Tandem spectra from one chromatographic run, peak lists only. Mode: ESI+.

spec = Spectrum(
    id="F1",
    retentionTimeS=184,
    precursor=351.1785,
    mz=[181.083, 195.099, 349.184, 351.184],
    intensity=[29, 20, 999, 107]
)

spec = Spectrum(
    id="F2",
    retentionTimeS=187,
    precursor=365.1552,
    mz=[137.129, 139.007, 163.074, 170.060, 171.066, 181.085, 201.090, 209.077, 237.106, 245.070, 248.938, 305.155, 309.166, 347.166, 363.164],
    intensity=[55, 90, 53, 54, 73, 82, 58, 78, 62, 59, 62, 334, 87, 226, 999]
)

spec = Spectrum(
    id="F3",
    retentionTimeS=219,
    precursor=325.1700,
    mz=[83.084, 122.062, 123.082, 124.076, 129.038, 136.076, 137.080, 137.094, 139.007, 151.074, 157.015, 164.040, 164.071, 165.073, 182.082, 193.081, 217.126, 221.098, 235.132, 250.104, 265.108, 265.144, 305.138, 323.147],
    intensity=[27, 23, 42, 137, 21, 406, 21, 36, 37, 41, 25, 23, 999, 89, 124, 23, 21, 29, 22, 23, 46, 20, 27, 81]
)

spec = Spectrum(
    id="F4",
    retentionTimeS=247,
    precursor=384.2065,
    mz=[123.041, 133.085, 137.101, 138.065, 142.062, 151.078, 167.043, 181.084, 205.128, 209.082, 210.051, 211.067, 213.110, 237.114, 247.094, 255.121, 258.143, 260.132, 327.174, 382.226, 384.206],
    intensity=[271, 106, 109, 161, 136, 106, 114, 163, 177, 255, 122, 113, 146, 124, 107, 170, 271, 211, 109, 113, 999]
)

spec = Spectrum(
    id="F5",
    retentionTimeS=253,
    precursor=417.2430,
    mz=[81.069, 89.061, 101.062, 123.043, 123.080, 133.087, 137.059, 139.009, 144.079, 157.023, 166.088, 167.072, 177.113, 179.069, 180.101, 181.086, 195.101, 197.079, 209.079, 211.094, 220.135, 221.136, 223.098, 233.078, 251.098, 255.057, 255.123, 387.147],
    intensity=[82, 744, 114, 183, 124, 457, 95, 87, 153, 78, 80, 153, 217, 76, 172, 103, 103, 76, 185, 78, 90, 77, 125, 999, 88, 73, 187, 72]
)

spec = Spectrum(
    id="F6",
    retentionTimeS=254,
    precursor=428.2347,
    mz=[89.061, 101.063, 111.081, 127.076, 133.087, 153.092, 166.089, 173.084, 177.112, 180.102, 181.105, 195.103, 197.050, 197.081, 209.082, 211.101, 218.097, 229.076, 233.079, 251.081, 255.121, 265.102, 267.126, 277.099, 425.223, 425.729, 426.229, 428.234],
    intensity=[88, 26, 27, 27, 71, 40, 30, 24, 51, 49, 27, 38, 25, 28, 53, 28, 28, 25, 46, 26, 40, 26, 61, 46, 93, 70, 60, 999]
)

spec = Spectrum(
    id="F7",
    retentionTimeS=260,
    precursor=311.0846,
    mz=[92.051, 108.046, 109.049, 127.052, 141.055, 154.063, 155.070, 156.013, 156.079, 157.016, 157.081, 173.060, 218.025, 230.083, 245.106, 311.084],
    intensity=[185, 401, 26, 36, 36, 105, 68, 357, 999, 24, 60, 90, 90, 47, 113, 144]
)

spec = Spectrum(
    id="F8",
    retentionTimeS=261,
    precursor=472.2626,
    mz=[89.060, 123.045, 135.082, 139.006, 139.074, 143.006, 158.109, 165.052, 181.057, 181.087, 207.053, 207.101, 209.080, 237.149, 251.089, 253.144, 255.121, 265.106, 267.124, 271.113, 323.154, 325.164, 345.178, 399.202, 435.114, 469.249, 470.263, 472.263],
    intensity=[151, 144, 59, 53, 58, 56, 52, 81, 54, 109, 59, 59, 176, 81, 70, 52, 137, 73, 140, 59, 80, 165, 97, 56, 84, 157, 85, 999]
)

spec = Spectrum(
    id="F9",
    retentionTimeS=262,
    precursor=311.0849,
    mz=[92.051, 108.046, 109.049, 110.061, 127.052, 141.055, 154.063, 155.070, 156.013, 156.079, 157.017, 157.081, 173.061, 218.026, 230.083, 245.106, 311.084],
    intensity=[188, 393, 27, 22, 40, 44, 101, 59, 338, 999, 25, 61, 87, 92, 36, 105, 135]
)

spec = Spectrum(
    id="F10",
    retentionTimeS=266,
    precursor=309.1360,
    mz=[65.041, 92.051, 108.046, 123.041, 123.084, 124.050, 127.052, 141.054, 154.064, 155.071, 156.013, 156.079, 157.015, 157.081, 163.074, 173.062, 218.026, 230.081, 245.108, 251.129, 307.153],
    intensity=[24, 136, 397, 22, 50, 22, 48, 36, 96, 81, 407, 999, 20, 56, 29, 78, 107, 44, 84, 26, 24]
)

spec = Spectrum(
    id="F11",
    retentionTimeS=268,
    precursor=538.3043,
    mz=[89.060, 111.045, 123.045, 133.089, 144.080, 181.090, 197.084, 209.081, 211.098, 223.098, 235.135, 251.128, 253.145, 265.147, 267.127, 268.129, 269.142, 281.141, 293.143, 295.120, 307.125, 309.135, 321.172, 323.154, 337.165, 535.291, 535.804, 538.305],
    intensity=[27, 20, 27, 31, 18, 25, 17, 33, 18, 24, 16, 30, 41, 16, 43, 25, 29, 21, 32, 31, 16, 21, 16, 27, 23, 28, 28, 999]
)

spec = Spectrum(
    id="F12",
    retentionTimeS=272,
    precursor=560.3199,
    mz=[89.063, 123.045, 133.089, 137.061, 173.082, 179.072, 180.103, 181.088, 197.082, 209.081, 223.098, 243.063, 249.125, 253.108, 253.146, 255.122, 267.128, 271.123, 283.119, 297.137, 299.123, 311.152, 313.171, 337.174, 339.181, 357.162, 557.273, 560.319],
    intensity=[42, 103, 61, 41, 34, 38, 41, 69, 82, 105, 55, 34, 36, 45, 35, 42, 58, 41, 40, 33, 32, 37, 33, 36, 47, 42, 32, 999]
)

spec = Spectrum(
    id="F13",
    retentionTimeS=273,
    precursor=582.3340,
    mz=[89.063, 115.078, 123.044, 133.087, 137.060, 144.080, 177.116, 181.089, 195.105, 197.081, 209.082, 211.102, 237.113, 251.096, 251.129, 267.121, 269.141, 271.115, 281.142, 283.122, 291.163, 295.121, 295.155, 323.148, 341.161, 353.164, 579.330, 582.332],
    intensity=[30, 16, 28, 24, 20, 16, 15, 24, 16, 21, 39, 18, 17, 18, 26, 40, 19, 15, 21, 16, 24, 34, 27, 19, 19, 18, 41, 999]
)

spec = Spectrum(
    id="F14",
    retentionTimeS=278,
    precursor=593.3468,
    mz=[343.173, 344.181, 345.184, 346.187, 468.260, 469.267, 470.271, 591.331, 593.346],
    intensity=[596, 999, 212, 27, 202, 159, 45, 39, 296]
)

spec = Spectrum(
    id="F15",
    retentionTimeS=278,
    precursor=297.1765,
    mz=[83.089, 110.063, 111.084, 123.083, 124.079, 126.095, 133.070, 136.078, 152.078, 164.075, 179.071, 179.104, 180.106, 197.113, 207.103, 211.130, 212.134, 225.142, 226.153, 237.115, 239.164, 269.135, 270.141, 271.148, 285.166, 286.176, 295.123, 295.158],
    intensity=[165, 139, 92, 202, 326, 343, 117, 105, 101, 256, 100, 79, 95, 119, 90, 381, 238, 200, 101, 128, 80, 119, 236, 193, 999, 169, 89, 203]
)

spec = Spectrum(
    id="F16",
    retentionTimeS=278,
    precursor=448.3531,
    mz=[109.107, 123.044, 128.073, 137.099, 139.009, 151.074, 161.137, 169.015, 169.091, 171.035, 175.036, 177.052, 181.086, 247.085, 249.121, 251.097, 251.135, 261.119, 267.129, 272.209, 273.227, 283.101, 316.173, 356.171, 428.324, 430.340, 431.344, 432.346],
    intensity=[23, 31, 87, 24, 25, 31, 42, 29, 32, 39, 34, 23, 23, 24, 39, 27, 29, 35, 38, 23, 39, 34, 24, 25, 90, 999, 317, 103]
)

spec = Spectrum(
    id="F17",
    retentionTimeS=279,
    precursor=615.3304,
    mz=[123.046, 133.090, 148.075, 180.106, 181.086, 197.083, 202.087, 209.082, 223.100, 237.114, 267.125, 313.162, 315.178, 325.164, 327.171, 341.163, 344.179, 345.153, 365.154, 366.161, 367.168, 369.201, 490.242, 491.248, 492.262, 613.314, 613.357, 615.329],
    intensity=[77, 64, 74, 87, 96, 134, 275, 161, 90, 104, 111, 239, 105, 226, 80, 127, 92, 83, 614, 262, 100, 68, 368, 313, 143, 400, 152, 999]
)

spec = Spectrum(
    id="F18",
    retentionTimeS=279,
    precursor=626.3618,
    mz=[89.062, 123.044, 124.082, 133.090, 137.061, 177.116, 181.086, 197.084, 209.084, 267.124, 271.124, 285.136, 311.159, 329.165, 337.170, 344.181, 353.197, 379.187, 468.259, 477.995, 506.213, 541.021, 559.030, 593.348, 622.045, 623.046, 624.048, 626.361],
    intensity=[72, 44, 27, 124, 30, 36, 39, 26, 57, 34, 30, 29, 31, 34, 29, 59, 26, 27, 82, 30, 30, 88, 29, 59, 45, 999, 265, 234]
)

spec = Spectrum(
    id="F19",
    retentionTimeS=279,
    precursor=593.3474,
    mz=[126.095, 166.090, 180.106, 343.174, 344.180, 345.188, 346.192, 466.245, 467.251, 468.260, 469.266, 470.276, 471.280, 472.280, 591.331, 593.347],
    intensity=[23, 39, 22, 915, 650, 612, 109, 47, 45, 103, 81, 999, 232, 25, 136, 139]
)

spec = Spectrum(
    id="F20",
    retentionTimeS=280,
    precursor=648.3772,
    mz=[89.061, 102.070, 123.043, 123.083, 133.089, 177.119, 181.088, 183.066, 195.105, 197.081, 209.084, 253.150, 269.139, 271.121, 313.166, 327.177, 329.165, 383.204, 415.207, 441.257, 470.285, 492.266, 524.200, 595.364, 596.359, 617.344, 645.363, 648.377],
    intensity=[80, 50, 43, 57, 154, 78, 50, 37, 79, 47, 89, 46, 50, 38, 33, 39, 99, 32, 37, 32, 50, 85, 36, 57, 48, 137, 50, 999]
)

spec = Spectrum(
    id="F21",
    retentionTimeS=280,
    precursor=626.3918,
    mz=[97.068, 102.072, 123.043, 137.060, 180.107, 181.087, 183.066, 209.083, 255.126, 267.127, 311.152, 313.170, 323.156, 325.170, 343.170, 381.161, 383.181, 394.978, 477.006, 478.010, 480.000, 540.020, 541.024, 542.014, 559.028, 622.047, 623.045, 624.047],
    intensity=[26, 24, 46, 32, 27, 32, 24, 44, 33, 32, 30, 32, 48, 25, 24, 22, 23, 24, 53, 34, 23, 39, 132, 26, 28, 24, 999, 191]
)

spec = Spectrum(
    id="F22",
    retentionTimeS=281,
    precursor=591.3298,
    mz=[126.094, 166.090, 180.105, 343.172, 344.179, 345.188, 346.191, 468.259, 469.265, 470.275, 471.277, 591.328],
    intensity=[24, 46, 23, 341, 297, 650, 50, 51, 40, 999, 107, 45]
)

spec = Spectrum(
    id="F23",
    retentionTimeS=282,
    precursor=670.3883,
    mz=[89.063, 123.043, 124.085, 133.087, 137.059, 177.115, 180.106, 183.065, 193.085, 197.086, 209.082, 223.102, 227.062, 227.122, 237.112, 255.122, 269.141, 293.141, 295.158, 325.165, 345.166, 371.175, 379.180, 381.164, 427.243, 667.379, 668.387, 670.388],
    intensity=[66, 61, 28, 190, 29, 55, 28, 31, 37, 56, 105, 28, 31, 27, 43, 26, 29, 44, 48, 57, 30, 28, 39, 31, 35, 46, 38, 999]
)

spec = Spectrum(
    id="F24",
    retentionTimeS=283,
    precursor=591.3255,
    mz=[126.094, 166.089, 180.102, 343.171, 344.178, 345.186, 346.189, 466.240, 467.250, 468.255, 469.263, 470.272, 471.276, 591.326],
    intensity=[20, 51, 22, 557, 427, 601, 52, 41, 36, 71, 63, 999, 104, 104]
)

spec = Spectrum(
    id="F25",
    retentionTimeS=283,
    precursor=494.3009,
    mz=[396.332, 397.335, 414.343, 415.347, 416.349, 494.301],
    intensity=[485, 142, 999, 307, 39, 134]
)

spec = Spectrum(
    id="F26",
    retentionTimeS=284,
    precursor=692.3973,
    mz=[89.061, 123.083, 124.081, 133.092, 137.058, 144.078, 163.040, 166.095, 177.117, 180.105, 197.081, 209.081, 211.096, 237.116, 255.127, 262.113, 269.139, 283.121, 311.150, 337.166, 341.177, 343.171, 371.177, 377.171, 403.200, 430.339, 689.395, 692.399],
    intensity=[54, 32, 28, 48, 29, 47, 26, 34, 27, 51, 61, 70, 51, 35, 26, 29, 29, 41, 61, 27, 30, 31, 34, 31, 37, 28, 54, 999]
)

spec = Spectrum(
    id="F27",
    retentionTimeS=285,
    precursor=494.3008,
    mz=[123.083, 139.009, 209.080, 237.111, 267.123, 396.331, 397.335, 398.343, 414.342, 415.346, 416.354, 494.300],
    intensity=[25, 35, 20, 25, 22, 441, 137, 32, 999, 297, 50, 128]
)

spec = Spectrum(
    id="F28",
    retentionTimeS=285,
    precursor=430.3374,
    mz=[100.076, 101.062, 107.089, 123.044, 123.080, 125.060, 125.100, 128.071, 137.059, 137.096, 145.055, 147.122, 161.137, 163.078, 165.058, 179.071, 199.154, 209.080, 210.086, 223.092, 237.115, 239.090, 243.093, 255.128, 255.213, 281.148, 337.670, 430.339],
    intensity=[55, 54, 55, 183, 129, 103, 54, 306, 71, 60, 55, 86, 94, 71, 57, 84, 58, 96, 105, 64, 67, 56, 75, 75, 54, 69, 84, 999]
)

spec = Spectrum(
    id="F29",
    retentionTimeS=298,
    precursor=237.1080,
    mz=[77.038, 95.047, 105.033, 106.039, 121.101, 123.079, 133.064, 134.111, 137.095, 157.017, 163.077, 174.986, 175.028, 177.093, 179.105],
    intensity=[57, 52, 999, 46, 47, 171, 48, 42, 53, 70, 106, 52, 52, 43, 56]
)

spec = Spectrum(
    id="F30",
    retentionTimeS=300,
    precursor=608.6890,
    mz=[80.053, 89.060, 97.063, 102.066, 123.040, 123.078, 124.078, 133.084, 137.056, 146.093, 177.111, 179.064, 180.100, 181.083, 195.097, 197.075, 209.074, 223.088, 251.092, 261.109, 267.111, 295.144, 303.165, 311.141, 323.143, 329.153, 367.171, 369.183],
    intensity=[129, 588, 136, 267, 245, 148, 195, 746, 126, 162, 392, 120, 999, 235, 113, 233, 136, 142, 166, 478, 109, 175, 460, 116, 123, 220, 153, 361]
)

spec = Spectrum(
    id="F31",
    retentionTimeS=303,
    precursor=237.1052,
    mz=[77.038, 79.049, 95.049, 105.032, 123.078, 157.014, 163.072, 163.108, 177.133, 189.040],
    intensity=[100, 57, 58, 999, 187, 81, 210, 42, 43, 47]
)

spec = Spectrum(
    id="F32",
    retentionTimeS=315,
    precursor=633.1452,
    mz=[73.030, 80.057, 87.046, 89.062, 102.069, 113.060, 117.093, 123.046, 124.084, 133.088, 134.092, 137.061, 166.092, 177.116, 181.089, 197.082, 209.081, 221.140, 223.097, 237.113, 239.132, 253.145, 255.121, 271.120, 283.123, 295.160, 329.164, 357.157],
    intensity=[154, 122, 200, 843, 543, 148, 100, 182, 353, 999, 110, 140, 106, 467, 180, 207, 130, 101, 106, 109, 123, 115, 99, 108, 148, 155, 215, 153]
)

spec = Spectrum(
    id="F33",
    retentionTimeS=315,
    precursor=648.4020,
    mz=[87.046, 89.062, 102.069, 123.043, 124.083, 133.089, 134.091, 137.059, 144.079, 146.096, 155.103, 166.091, 175.099, 177.115, 181.085, 188.103, 195.102, 197.081, 209.081, 211.096, 221.142, 223.098, 253.143, 255.131, 267.124, 329.162, 481.269, 525.293],
    intensity=[107, 329, 258, 125, 277, 999, 74, 108, 121, 176, 116, 146, 72, 522, 99, 76, 86, 112, 83, 76, 86, 77, 74, 88, 76, 102, 84, 75]
)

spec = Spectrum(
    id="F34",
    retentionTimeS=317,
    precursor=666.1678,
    mz=[73.031, 80.056, 87.047, 89.062, 97.067, 102.071, 117.094, 123.045, 124.084, 131.072, 133.089, 134.093, 137.062, 144.080, 146.097, 155.103, 166.094, 168.112, 177.116, 179.073, 188.109, 197.082, 209.082, 211.101, 221.141, 269.143, 271.124, 365.202],
    intensity=[117, 211, 176, 650, 68, 362, 77, 87, 367, 70, 999, 80, 80, 176, 179, 72, 139, 70, 548, 75, 67, 62, 86, 73, 86, 68, 74, 53]
)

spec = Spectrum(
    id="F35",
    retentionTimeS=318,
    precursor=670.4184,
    mz=[80.057, 87.046, 89.062, 102.070, 113.063, 123.044, 123.081, 124.084, 131.074, 133.089, 137.060, 144.080, 146.097, 155.104, 166.095, 177.117, 181.091, 188.109, 197.086, 209.086, 221.141, 223.099, 237.115, 267.128, 311.154, 323.148, 369.193, 613.347],
    intensity=[111, 192, 640, 193, 136, 229, 175, 293, 115, 999, 189, 224, 166, 122, 269, 560, 197, 122, 110, 176, 184, 119, 132, 140, 106, 120, 139, 122]
)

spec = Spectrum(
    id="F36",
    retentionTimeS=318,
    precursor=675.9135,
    mz=[73.032, 80.057, 87.045, 89.062, 102.070, 113.062, 123.044, 124.084, 131.073, 133.089, 134.091, 137.062, 144.080, 146.098, 155.103, 166.094, 175.098, 177.116, 181.086, 195.102, 197.082, 209.082, 221.144, 223.103, 255.129, 295.122, 295.157, 415.200],
    intensity=[89, 113, 84, 543, 413, 63, 128, 356, 83, 999, 58, 90, 116, 225, 170, 138, 91, 471, 77, 75, 149, 85, 95, 63, 120, 66, 60, 63]
)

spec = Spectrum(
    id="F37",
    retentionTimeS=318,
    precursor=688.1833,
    mz=[73.031, 80.057, 87.047, 89.062, 97.068, 102.070, 117.093, 123.047, 124.084, 131.071, 133.089, 134.092, 137.061, 144.081, 146.098, 155.104, 166.093, 168.111, 175.102, 177.116, 178.120, 188.108, 209.082, 210.121, 221.143, 254.148, 369.195, 385.190],
    intensity=[156, 236, 78, 740, 56, 304, 84, 109, 396, 52, 999, 97, 80, 227, 217, 146, 82, 65, 66, 515, 54, 86, 82, 71, 165, 54, 53, 56]
)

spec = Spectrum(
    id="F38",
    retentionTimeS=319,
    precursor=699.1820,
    mz=[73.032, 80.057, 87.047, 89.062, 102.071, 113.062, 117.095, 123.044, 124.084, 133.089, 134.094, 144.080, 146.097, 155.103, 166.094, 168.111, 175.103, 177.117, 181.088, 188.110, 197.083, 199.130, 209.086, 211.098, 221.144, 232.133, 267.121, 341.162],
    intensity=[67, 123, 133, 527, 323, 54, 68, 44, 278, 999, 78, 118, 213, 119, 125, 118, 54, 460, 47, 77, 70, 60, 70, 44, 141, 38, 51, 46]
)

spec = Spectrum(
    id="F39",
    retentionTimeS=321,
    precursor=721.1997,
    mz=[73.031, 80.056, 87.047, 89.062, 102.070, 115.079, 117.093, 124.084, 131.072, 133.089, 134.095, 137.062, 144.081, 146.097, 155.101, 159.104, 166.095, 168.109, 175.099, 177.116, 178.120, 181.086, 188.107, 195.106, 199.128, 221.144, 232.135, 323.154],
    intensity=[70, 86, 125, 587, 493, 56, 57, 386, 47, 999, 51, 51, 97, 175, 158, 48, 136, 77, 61, 526, 58, 47, 121, 55, 53, 136, 51, 48]
)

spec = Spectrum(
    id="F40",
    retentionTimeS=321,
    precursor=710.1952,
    mz=[73.031, 87.049, 89.062, 97.067, 102.071, 115.080, 123.045, 123.084, 124.084, 131.071, 133.089, 134.093, 137.063, 144.082, 146.098, 155.103, 166.093, 177.116, 181.087, 193.071, 197.083, 221.143, 255.127, 265.110, 295.158, 323.157, 349.197, 403.196],
    intensity=[103, 85, 817, 103, 195, 100, 111, 184, 286, 130, 999, 146, 164, 155, 175, 129, 193, 451, 115, 96, 264, 153, 151, 106, 83, 97, 81, 83]
)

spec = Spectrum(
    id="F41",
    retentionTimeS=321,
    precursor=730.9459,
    mz=[73.031, 80.057, 87.047, 89.062, 90.065, 102.071, 113.063, 123.045, 124.083, 131.073, 133.089, 134.092, 137.061, 144.080, 146.097, 155.103, 166.093, 168.111, 175.098, 177.116, 188.106, 209.083, 211.099, 221.142, 254.147, 267.124, 283.121, 701.406],
    intensity=[73, 131, 145, 627, 41, 352, 62, 80, 287, 108, 999, 54, 41, 169, 198, 115, 144, 76, 42, 439, 81, 49, 49, 152, 48, 42, 44, 49]
)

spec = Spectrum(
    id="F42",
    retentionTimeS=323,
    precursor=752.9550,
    mz=[73.030, 80.057, 87.046, 89.062, 102.070, 111.075, 113.063, 117.094, 123.044, 124.083, 131.074, 133.089, 134.091, 144.079, 146.096, 155.101, 166.094, 175.096, 177.115, 181.088, 188.105, 190.122, 197.083, 209.082, 210.119, 221.144, 281.141, 751.366],
    intensity=[50, 107, 166, 550, 334, 52, 66, 61, 71, 323, 84, 999, 58, 108, 201, 128, 108, 45, 382, 51, 54, 41, 62, 46, 57, 106, 41, 41]
)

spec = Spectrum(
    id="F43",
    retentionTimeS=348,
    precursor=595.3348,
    mz=[124.073, 180.097, 181.101, 303.163, 304.166, 305.178, 345.173, 470.254],
    intensity=[38, 999, 128, 293, 59, 39, 30, 65]
)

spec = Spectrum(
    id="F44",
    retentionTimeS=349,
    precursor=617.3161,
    mz=[123.038, 137.053, 148.069, 181.078, 195.095, 197.074, 202.080, 203.084, 211.089, 255.115, 281.158, 313.145, 314.150, 315.161, 316.163, 325.143, 326.147, 327.160, 393.963, 415.963, 455.975, 457.969, 475.981, 477.973, 539.992, 558.002, 615.310, 617.317],
    intensity=[109, 70, 83, 106, 56, 101, 656, 83, 68, 82, 66, 999, 159, 518, 75, 619, 109, 132, 83, 85, 81, 60, 109, 167, 341, 121, 95, 503]
)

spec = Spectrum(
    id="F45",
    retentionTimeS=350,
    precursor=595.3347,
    mz=[124.073, 180.097, 181.101, 303.163, 304.167, 305.178, 343.158, 344.163, 345.173, 468.241, 470.253],
    intensity=[37, 999, 114, 337, 65, 25, 31, 25, 28, 24, 45]
)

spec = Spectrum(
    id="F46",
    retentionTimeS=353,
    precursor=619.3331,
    mz=[137.054, 139.070, 148.070, 197.073, 202.079, 203.083, 209.073, 289.937, 313.146, 315.161, 316.165, 325.148, 327.160, 328.163, 331.948, 351.953, 373.957, 393.962, 413.967, 415.964, 455.976, 475.984, 477.977, 539.993, 540.998, 558.006, 617.311, 619.331],
    intensity=[33, 37, 98, 35, 615, 47, 48, 37, 69, 999, 225, 42, 334, 49, 67, 55, 37, 162, 80, 87, 122, 155, 248, 621, 72, 201, 38, 230]
)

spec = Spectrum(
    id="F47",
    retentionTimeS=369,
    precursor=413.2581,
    mz=[95.045, 97.067, 107.084, 109.099, 119.083, 121.098, 123.038, 123.077, 133.098, 135.116, 137.056, 137.091, 139.005, 139.072, 175.023, 193.081, 197.075, 207.092, 209.075, 215.056, 223.086, 224.098, 235.130, 239.085, 251.084, 283.108, 411.226, 413.258],
    intensity=[27, 28, 31, 37, 48, 40, 85, 95, 38, 28, 32, 27, 28, 41, 29, 63, 37, 33, 112, 29, 43, 27, 30, 39, 33, 40, 28, 999]
)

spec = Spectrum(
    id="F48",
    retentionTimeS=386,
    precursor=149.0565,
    mz=[77.038, 78.041, 95.046, 105.032, 106.035, 149.057],
    intensity=[233, 37, 91, 999, 76, 184]
)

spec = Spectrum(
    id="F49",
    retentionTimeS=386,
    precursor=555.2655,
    mz=[97.062, 113.059, 121.061, 123.039, 123.077, 137.055, 164.075, 177.084, 179.100, 181.080, 197.074, 209.072, 235.126, 237.107, 239.122, 249.108, 251.122, 253.098, 255.116, 265.096, 295.147, 309.126, 329.151, 337.099, 338.099, 339.099, 367.165, 553.279],
    intensity=[116, 104, 118, 556, 220, 214, 108, 121, 230, 283, 185, 243, 152, 312, 164, 109, 165, 142, 161, 106, 271, 168, 119, 999, 247, 117, 114, 183]
)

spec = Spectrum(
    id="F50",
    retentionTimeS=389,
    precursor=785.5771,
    mz=[97.064, 123.039, 137.055, 181.082, 193.080, 195.095, 197.075, 209.074, 223.092, 237.105, 239.083, 243.206, 265.100, 267.115, 295.144, 311.142, 323.142, 337.249, 339.261, 355.254, 356.259, 357.273, 358.275, 373.266, 374.269, 375.285, 411.190, 471.211],
    intensity=[40, 124, 50, 52, 55, 40, 48, 54, 38, 48, 57, 56, 46, 40, 50, 41, 51, 50, 108, 216, 38, 999, 324, 56, 41, 39, 37, 43]
)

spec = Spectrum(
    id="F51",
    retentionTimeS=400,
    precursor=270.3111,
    mz=[85.100, 95.082, 97.063, 102.126, 105.066, 109.062, 109.098, 119.083, 121.098, 123.078, 135.078, 135.114, 137.094, 139.003, 179.103, 184.203, 186.218, 187.222, 195.097, 270.311],
    intensity=[9, 8, 7, 34, 13, 9, 6, 6, 7, 13, 10, 9, 7, 8, 6, 23, 289, 30, 7, 999]
)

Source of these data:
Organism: Homo sapiens
MS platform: maXis
Study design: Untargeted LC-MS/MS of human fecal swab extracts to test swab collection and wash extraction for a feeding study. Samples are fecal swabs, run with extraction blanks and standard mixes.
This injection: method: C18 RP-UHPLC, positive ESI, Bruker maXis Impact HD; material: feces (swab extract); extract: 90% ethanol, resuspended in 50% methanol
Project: feeding study
Accession: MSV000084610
